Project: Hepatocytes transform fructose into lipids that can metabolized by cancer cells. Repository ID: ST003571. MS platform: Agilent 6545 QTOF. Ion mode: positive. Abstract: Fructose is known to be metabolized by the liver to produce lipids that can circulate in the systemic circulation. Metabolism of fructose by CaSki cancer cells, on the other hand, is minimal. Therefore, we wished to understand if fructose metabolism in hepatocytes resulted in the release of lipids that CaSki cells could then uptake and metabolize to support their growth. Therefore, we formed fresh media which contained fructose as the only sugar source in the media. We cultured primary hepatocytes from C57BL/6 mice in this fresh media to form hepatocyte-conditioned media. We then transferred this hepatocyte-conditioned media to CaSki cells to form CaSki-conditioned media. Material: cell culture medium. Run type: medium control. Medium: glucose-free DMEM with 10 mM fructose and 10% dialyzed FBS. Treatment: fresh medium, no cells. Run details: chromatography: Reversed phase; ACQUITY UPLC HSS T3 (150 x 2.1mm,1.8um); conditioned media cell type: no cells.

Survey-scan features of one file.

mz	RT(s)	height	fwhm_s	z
412.9	221	3.6e2	2	-
1474.7	222	4.6e2	158	-
1320.7	222	5.0e2	293	-
584.4	223	3.9e2	5	-
804.5	223	3.7e2	5	-
588.8	223	3.1e2	5	-
880.8	223	2.5e2	4	-
332.3	223	3.6e2	9	-
1452.7	223	3.1e2	8	-
214.2	224	4.2e2	6	-
617.5	224	5.0e2	8	-
848.5	224	2.7e2	5	-
226.3	225	4.3e2	7	-
588.8	227	3.5e2	6	-
764.8	227	2.5e2	4	-
786.8	227	2.4e2	7	-
362.3	227	4.3e2	8	-
258.3	232	4.8e2	9	-
265.3	234	3.6e2	6	-
214.9	235	3.0e2	4	-
412.9	235	4.1e2	19	-
848.5	235	3.1e2	7	-
1342.7	237	2.7e2	6	-
716.4	238	2.7e2	6	-
566.8	241	3.0e2	9	-
804.5	242	3.8e2	33	-
588.8	243	3.9e2	7	-
283.3	243	3.6e2	8	-
390.9	244	3.1e2	9	-
250.2	245	2.8e2	4	-
422.4	248	3.5e2	5	-
786.8	249	3.0e2	8	-
548.3	251	3.7e2	6	-
892.5	251	3.3e2	4	-
1672.6	251	2.4e2	4	-
760.5	251	3.4e2	14	-
308.3	251	3.0e2	5	-
534.3	252	4.3e2	7	-
848.5	252	4.4e2	3	-
610.8	252	3.9e2	3	-
588.8	252	3.5e2	12	-
1166.7	252	3.1e2	8	-
716.4	253	3.4e2	23	-
298.3	254	3.3e2	6	-
214.9	254	3.0e2	6	-
1496.6	255	3.7e2	18	-
247.2	257	2.8e2	4	-
854.6	258	2.9e2	7	-
484.4	258	2.5e2	4	-
257.3	258	4.1e2	4	-
990.7	262	3.1e2	5	-
543.4	263	3.4e2	6	-
810.6	264	4.5e2	10	-
327.1	265	3.7e2	4	-
804.5	265	3.6e2	6	-
456.2	265	3.6e2	5	-
283.3	266	4.9e2	19	-
688.5	268	3.9e2	7	-
588.8	269	4.0e2	21	-
330.3	270	5.4e2	14	-
372.3	271	3.4e2	6	-
528.4	272	2.4e2	3	-
892.5	273	3.4e2	9	-
672.4	274	2.5e2	4	-
573.4	275	3.9e2	5	-
716.4	275	2.6e2	7	-
814.8	276	2.8e2	9	-
679.5	276	4.0e2	10	-
704.9	277	3.2e2	3	-
764.8	277	2.7e2	6	-
848.5	278	3.3e2	10	-
533.3	279	5.1e2	8	-
562.3	279	4.8e2	7	-
1342.7	280	3.3e2	11	-
990.7	280	4.4e2	8	-
412.9	281	3.8e2	12	-
501.4	282	3.7e2	13	-
1496.6	282	2.9e2	9	-
1166.7	282	3.2e2	11	-
551.3	284	4.4e2	5	-
716.4	285	4.2e2	22	-
279.3	285	4.1e2	9	-
638.8	287	2.7e2	8	-
412.9	287	4.0e2	21	-
557.4	288	3.7e2	13	-
390.9	288	3.4e2	17	-
214.9	288	2.9e2	3	-
996.6	290	3.9e2	10	-
902.8	290	3.9e2	17	-
616.5	290	2.9e2	9	-
513.4	292	3.9e2	12	-
1496.6	292	2.8e2	7	-
547.4	293	4.0e2	6	-
672.4	293	3.0e2	5	-
1342.7	293	2.8e2	5	-
434.8	294	2.9e2	4	-
952.6	295	5.0e2	12	-
515.4	297	3.6e2	8	-
572.4	297	3.0e2	6	-
610.8	297	2.9e2	4	-
501.4	298	3.6e2	22	-
528.4	299	3.0e2	3	-
469.4	300	4.5e2	12	-
214.9	300	3.6e2	11	-
704.9	301	3.9e2	4	-
239.1	301	2.9e2	6	-
515.4	301	3.4e2	7	-
1342.7	302	3.1e2	2	-
281.3	302	2.9e2	5	-
458.3	302	4.8e2	9	-
284.3	303	4.5e2	7	-
390.9	304	4.3e2	4	-
864.5	304	4.7e2	22	-
909.6	304	3.0e2	9	-
892.5	305	3.5e2	25	-
528.4	306	3.5e2	8	-
521.3	308	3.0e2	4	-
257.3	309	4.3e2	20	-
286.3	309	4.3e2	11	-
1496.6	309	2.8e2	7	-
484.4	310	3.5e2	10	-
704.9	310	4.0e2	8	-
1166.7	310	3.9e2	19	-
616.5	311	2.9e2	7	-
820.5	311	4.8e2	15	1
814.8	311	3.5e2	19	-
1342.7	311	3.2e2	10	-
462.8	311	2.5e2	4	-
195.1	312	3.1e2	4	-
214.9	313	4.4e2	22	-
515.4	314	3.8e2	7	-
484.4	314	4.0e2	8	-
936.6	314	2.9e2	9	-
610.8	315	4.7e2	14	-
644.5	315	3.1e2	4	-
902.8	316	3.7e2	10	-
572.4	316	2.9e2	6	-
1276.7	316	2.8e2	3	-
776.5	317	3.9e2	16	-
702.5	318	4.3e2	14	-
892.5	320	3.6e2	54	-
732.4	322	4.4e2	10	-
501.4	322	4.1e2	42	-
600.5	322	4.0e2	9	-
1166.7	324	2.9e2	5	-
902.8	324	3.1e2	12	-
571.5	324	2.6e2	2	-
484.4	325	3.9e2	10	-
936.6	327	3.4e2	8	-
556.4	329	4.9e2	11	-
1518.6	330	3.0e2	6	-
615.5	330	3.2e2	12	-
571.5	332	3.8e2	12	-
515.4	334	3.6e2	16	-
521.3	334	3.0e2	5	-
565.4	334	3.9e2	6	-
528.4	335	2.6e2	3	-
716.4	335	4.5e2	46	-
512.4	336	5.0e2	13	-
616.5	336	3.4e2	9	-
434.8	336	2.8e2	7	-
848.5	338	5.0e2	154	-
299.3	338	3.1e2	3	-
1342.7	339	3.3e2	31	-
515.4	340	3.3e2	10	-
572.4	340	3.6e2	7	-
484.4	341	2.6e2	4	-
468.4	342	5.0e2	12	-
390.9	342	3.1e2	9	-
902.8	342	3.5e2	4	-
786.8	344	2.7e2	4	-
214.9	344	3.0e2	9	-
462.8	346	3.2e2	10	-
616.5	346	3.0e2	6	-
424.4	348	4.4e2	8	-
908.6	348	2.7e2	5	-
528.4	349	3.9e2	13	-
293.3	350	5.1e2	9	-
328.4	350	3.0e2	3	-
902.8	350	3.1e2	12	-
527.4	351	4.4e2	19	-
512.4	351	3.1e2	6	-
483.4	355	4.0e2	18	-
462.8	356	3.5e2	9	-
588.8	357	3.1e2	12	-
468.4	358	4.4e2	7	-
515.4	358	3.8e2	10	-
820.5	358	3.0e2	4	-
908.6	358	2.6e2	5	-
1012.7	358	2.5e2	6	-
377.3	359	4.3e2	20	-
1342.7	359	3.2e2	8	-
936.6	359	2.5e2	8	-
716.4	359	4.0e2	77	-
786.8	361	3.2e2	7	-
528.4	361	4.0e2	20	-
214.9	361	3.1e2	7	-
329.4	361	2.5e2	7	-
338.4	362	3.5e2	8	-
634.5	363	2.8e2	4	-
